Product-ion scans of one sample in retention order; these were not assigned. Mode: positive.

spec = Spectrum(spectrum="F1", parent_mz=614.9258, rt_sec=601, msms={87.044: 77, 115.075: 73, 148.972: 77, 177.126: 77, 184.886: 70, 235.164: 68, 287.234: 74, 387.135: 68, 527.994: 100, 611.392: 72})

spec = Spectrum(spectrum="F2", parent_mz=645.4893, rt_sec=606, msms={132.100: 10, 264.267: 13, 287.159: 10, 289.837: 10, 335.952: 11, 421.225: 9, 481.256: 17, 642.496: 10, 643.534: 12, 645.490: 100})

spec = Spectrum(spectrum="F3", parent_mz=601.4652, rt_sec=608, msms={93.072: 15, 117.088: 13, 215.172: 15, 223.138: 13, 333.281: 12, 346.795: 12, 405.397: 13, 581.111: 14, 599.449: 14, 601.463: 100})

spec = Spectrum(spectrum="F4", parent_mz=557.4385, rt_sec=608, msms={242.847: 16, 253.265: 14, 284.177: 15, 284.822: 13, 286.820: 15, 294.933: 13, 346.710: 15, 491.304: 14, 554.355: 26, 557.441: 100})

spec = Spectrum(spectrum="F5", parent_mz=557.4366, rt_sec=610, msms={163.987: 11, 293.207: 13, 299.101: 14, 311.278: 14, 327.200: 11, 342.778: 16, 347.253: 12, 393.896: 11, 436.335: 11, 557.436: 100})

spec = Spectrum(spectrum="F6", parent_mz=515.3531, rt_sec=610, msms={99.078: 13, 155.043: 12, 209.089: 12, 265.147: 14, 443.870: 13, 469.319: 12, 475.277: 12, 513.413: 100, 513.511: 13, 515.358: 46})

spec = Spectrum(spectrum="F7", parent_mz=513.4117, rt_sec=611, msms={90.978: 7, 173.060: 8, 190.977: 6, 209.112: 8, 256.273: 7, 318.791: 10, 415.367: 8, 426.078: 7, 476.457: 9, 513.411: 100})

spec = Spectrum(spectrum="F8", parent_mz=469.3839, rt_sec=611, msms={142.093: 8, 153.091: 8, 163.918: 9, 183.145: 8, 250.102: 8, 299.164: 8, 402.376: 9, 413.307: 8, 427.306: 8, 469.384: 100})

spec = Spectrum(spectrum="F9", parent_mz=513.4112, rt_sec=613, msms={85.100: 13, 190.107: 12, 192.933: 14, 213.089: 11, 277.140: 12, 309.809: 17, 343.129: 13, 371.159: 13, 372.175: 18, 513.415: 100})

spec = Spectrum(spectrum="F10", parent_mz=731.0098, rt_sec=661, msms={157.124: 95, 177.115: 88, 184.072: 90, 203.126: 84, 206.136: 85, 293.702: 100, 294.209: 55, 429.280: 64, 553.379: 64, 698.450: 53})

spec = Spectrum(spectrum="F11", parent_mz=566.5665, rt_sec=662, msms={164.917: 15, 171.098: 16, 252.974: 14, 281.285: 21, 281.809: 16, 282.276: 100, 282.327: 16, 310.310: 80, 311.314: 39, 486.313: 16})

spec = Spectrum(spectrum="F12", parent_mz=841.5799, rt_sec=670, msms={87.045: 62, 160.818: 51, 203.126: 47, 229.141: 100, 256.194: 36, 258.171: 61, 287.189: 36, 287.687: 38, 371.784: 35, 624.024: 41})

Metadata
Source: Mus musculus
Instrument: maXis
Preparation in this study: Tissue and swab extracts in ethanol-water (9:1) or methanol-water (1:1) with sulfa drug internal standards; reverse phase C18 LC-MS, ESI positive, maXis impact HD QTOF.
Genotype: specific pathogen free
Sex: female
Health: healthy
Extract: ethanol-water (9:1)
Method: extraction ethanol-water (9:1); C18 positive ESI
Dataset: 3D Germ Free and Specific Pathogen Free Mice
Tags: mouse
Accession: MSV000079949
